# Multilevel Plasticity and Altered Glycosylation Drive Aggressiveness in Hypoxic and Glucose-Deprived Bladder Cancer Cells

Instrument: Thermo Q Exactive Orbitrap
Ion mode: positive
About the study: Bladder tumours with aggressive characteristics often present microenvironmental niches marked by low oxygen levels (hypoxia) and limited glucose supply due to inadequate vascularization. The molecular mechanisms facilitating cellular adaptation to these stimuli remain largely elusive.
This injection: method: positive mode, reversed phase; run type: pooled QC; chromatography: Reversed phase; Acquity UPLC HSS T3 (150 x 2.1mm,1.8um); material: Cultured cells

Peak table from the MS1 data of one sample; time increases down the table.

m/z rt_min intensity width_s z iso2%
204.0002 4.80 8.8e4 76 - -
159.1167 4.80 7.6e4 46 - -
104.0091 4.80 7.1e4 17 - -
143.0455 4.80 6.5e4 21 - -
90.0090 4.82 3.2e5 7 - -
301.2848 4.82 1.4e5 7 - -
109.0765 4.82 7.6e4 37 - -
183.1380 4.82 7.0e4 17 - -
261.8875 4.82 5.6e4 11 - -
122.0603 4.84 1.7e5 465 - -
146.0386 4.84 7.8e4 83 - -
182.9771 4.84 7.0e4 26 - -
82.0658 4.86 1.9e5 397 - -
102.5330 4.86 1.4e5 92 - -
197.0372 4.86 1.2e5 231 - -
318.8864 4.86 9.9e4 197 - -
140.0213 4.86 7.2e4 15 - -
136.0047 4.88 1.0e5 26 - -
113.9511 4.88 8.5e4 12 - -
233.9666 4.88 8.4e4 72 - -
97.5343 4.88 7.7e4 23 - -
127.0214 4.88 5.3e4 9 - -
362.3262 4.90 3.2e5 9 - -
90.0089 4.90 3.0e5 9 - -
290.2687 4.90 1.9e5 7 - -
149.1173 4.90 1.0e5 43 - -
205.0172 4.90 6.9e4 33 - -
166.0225 4.92 6.8e4 15 - -
125.9816 4.92 6.5e4 11 - -
221.9438 4.92 5.7e4 10 - -
261.1096 4.94 1.0e5 6 - -
186.2217 4.94 8.3e4 17 - -
225.1095 4.94 7.2e4 22 - -
199.1805 4.97 2.1e5 9 - -
135.9792 4.97 2.0e5 30 - -
113.9600 4.97 1.4e5 47 - -
165.0510 4.97 8.1e4 48 - -
379.0836 4.97 7.7e4 14 - -
110.0155 4.97 7.6e4 20 - -
267.0790 4.98 1.8e5 6 - -
213.9830 4.98 7.2e4 38 - -
149.0599 4.98 6.4e4 9 - -
152.0387 5.00 1.0e5 373 - -
156.9839 5.00 1.0e5 148 - -
168.1244 5.00 9.4e4 656 - -
83.0862 5.00 8.3e4 58 - -
98.5157 5.00 8.3e4 13 - -
127.9540 5.00 6.4e4 15 - -
153.9984 5.00 6.0e4 16 - -
174.0918 5.03 1.6e5 418 - -
92.5229 5.03 1.3e5 344 - -
285.1671 5.03 1.2e5 101 - -
162.9737 5.03 1.2e5 109 - -
126.0915 5.03 1.1e5 405 - -
157.0834 5.03 1.0e5 173 - -
101.9848 5.03 9.3e4 256 - -
179.0719 5.03 8.3e4 12 - -
180.0270 5.03 7.8e4 31 - -
217.0384 5.05 2.4e5 373 - -
167.1430 5.05 9.4e4 205 - -
178.9459 5.05 8.4e4 67 - -
109.0111 5.05 8.4e4 205 - -
126.0244 5.05 7.2e4 14 - -
136.0639 5.07 2.0e5 40 - -
136.0286 5.07 1.9e5 44 - -
113.9964 5.07 1.5e5 42 - -
155.0416 5.07 1.4e5 42 - -
125.9906 5.07 1.4e5 21 - -
143.0489 5.07 1.1e5 37 - -
179.9855 5.07 8.0e4 50 - -
288.2895 5.09 2.9e5 16 - -
185.1537 5.09 1.1e5 419 - -
104.0091 5.09 8.4e4 10 - -
128.5140 5.11 1.3e5 136 - -
98.5157 5.11 1.1e5 26 - -
244.2634 5.11 1.0e5 22 - -
74.5313 5.11 7.4e4 9 - -
149.0296 5.11 7.0e4 51 - -
205.9717 5.13 9.7e4 115 - -
317.1148 5.15 3.5e5 180 - -
175.1118 5.15 6.2e4 25 - -
182.9918 5.17 1.7e5 201 - -
140.4883 5.17 8.3e4 31 - -
135.9793 5.19 2.3e5 43 - -
113.9316 5.19 1.5e5 39 - -
154.9388 5.19 1.5e5 39 - -
256.2633 5.19 1.3e5 9 - -
111.0098 5.19 8.4e4 58 - -
216.1747 5.19 7.9e4 12 - -
117.0913 5.19 7.6e4 28 - -
182.9193 5.19 7.3e4 26 - -
177.1638 5.21 1.3e5 446 - -
211.1692 5.21 1.2e5 19 - -
232.9675 5.21 1.2e5 215 - -
155.0007 5.21 1.2e5 35 - -
143.1260 5.21 1.1e5 439 - -
143.0488 5.21 1.0e5 14 - -
166.0225 5.21 9.0e4 17 - -
190.1225 5.21 8.0e4 25 - -
110.0263 5.21 7.5e4 39 - -
160.9869 5.21 7.2e4 17 - -
114.0593 5.21 6.2e4 9 - -
266.1515 5.23 2.7e5 15 - -
240.0995 5.23 1.7e5 7 - -
193.1588 5.23 1.5e5 24 - -
111.5412 5.23 1.2e5 10 - -
234.2039 5.23 8.7e4 9 - -
117.9598 5.23 7.7e4 33 - -
141.1273 5.23 6.9e4 16 - -
138.0912 5.23 5.8e4 15 - -
289.5777 5.25 1.1e5 6 - -
225.0293 5.25 8.9e4 16 - -
89.5104 5.25 8.7e4 19 - -
190.1589 5.25 8.5e4 85 - -
179.1431 5.25 8.4e4 22 - -
110.1049 5.25 7.6e4 9 - -
205.0172 5.25 7.1e4 6 - -
214.0399 5.25 7.1e4 14 - -
205.1587 5.25 6.8e4 10 - -
221.9440 5.25 6.5e4 17 - -
197.1537 5.27 9.6e4 285 - -
158.9861 5.27 7.6e4 48 - -
98.5162 5.27 6.8e4 5 - -
242.2841 5.30 1.7e5 10 - -
512.4755 5.30 1.4e5 168 - -
129.1105 5.30 1.2e5 382 - -
175.1482 5.30 7.9e4 11 - -
159.1168 5.30 7.0e4 11 - -
189.1103 5.30 6.8e4 6 - -
94.5473 5.32 1.7e5 165 - -
214.2529 5.32 1.5e5 11 - -
113.9600 5.32 1.4e5 72 - -
155.0012 5.32 1.0e5 11 - -
537.1659 5.32 8.6e4 40 - -
113.9972 5.34 1.4e5 12 - -
166.9908 5.34 1.3e5 117 - -
136.0054 5.34 1.2e5 11 - -
123.0554 5.34 9.4e4 78 - -
163.9906 5.34 7.9e4 22 - -
110.0165 5.34 7.3e4 15 - -
213.9830 5.34 6.7e4 7 - -
181.1223 5.36 1.6e5 46 - -
239.1641 5.36 1.5e5 11 - -
136.0385 5.36 1.4e5 48 - -
200.0832 5.36 1.1e5 212 - -
108.0448 5.36 1.1e5 258 - -
129.1274 5.36 8.3e4 162 - -
102.0070 5.36 7.3e4 32 - -
113.9606 5.38 1.2e5 58 - -
136.0306 5.40 1.9e5 29 - -
90.0749 5.40 7.7e4 10 - -
206.1176 5.40 7.2e4 40 - -
478.2344 5.42 3.1e5 5 - -
317.5790 5.42 3.0e5 9 - -
302.1038 5.42 2.7e5 10 2 -
261.1453 5.42 2.2e5 9 - -
319.1515 5.42 1.7e5 5 - -
269.6051 5.42 1.4e5 9 - -
184.0732 5.42 1.4e5 6 - -
312.0291 5.42 1.4e5 7 - -
440.0288 5.42 1.2e5 5 - -
528.4979 5.42 1.1e5 16 - -
624.1533 5.42 1.1e5 9 - -
329.7999 5.42 9.9e4 6 - -
229.0683 5.42 9.4e4 11 - -
248.6209 5.44 3.1e5 9 - -
288.6282 5.44 3.0e5 7 - -
451.2616 5.44 2.8e5 6 2 -
446.2852 5.44 2.2e5 7 - -
539.2053 5.44 2.1e5 9 - -
324.4758 5.44 1.9e5 6 - -
253.1388 5.44 1.6e5 6 - -
494.6979 5.44 1.4e5 6 - -
493.6983 5.44 1.4e5 7 - -
508.2522 5.44 1.4e5 7 - -
298.1044 5.44 1.3e5 6 - -
269.1340 5.44 1.3e5 7 - -
640.1250 5.44 1.3e5 7 - -
272.6532 5.44 1.2e5 6 - -
262.1252 5.44 1.1e5 6 - -
452.2555 5.44 1.1e5 5 - -
317.0799 5.44 1.1e5 5 - -
340.5591 5.44 1.0e5 6 - -
297.5639 5.44 1.0e5 7 - -
183.1380 5.44 7.2e4 60 - -
309.5926 5.46 2.0e5 10 - -
149.0598 5.46 7.3e4 16 - -
348.5456 5.50 1.8e5 10 - -
272.2219 5.50 1.5e5 7 - -
254.2114 5.50 1.3e5 5 - -
83.0394 5.50 9.2e4 145 - -
177.0911 5.50 8.8e4 118 - -
83.0862 5.50 8.1e4 37 - -
223.1692 5.52 1.0e5 48 - -
123.0554 5.52 7.9e4 36 - -
90.0090 5.57 2.9e5 9 - -
207.1744 5.57 2.0e5 19 - -
136.0045 5.57 1.1e5 54 - -
163.9907 5.57 8.5e4 95 - -
79.0187 5.57 8.0e4 30 - -
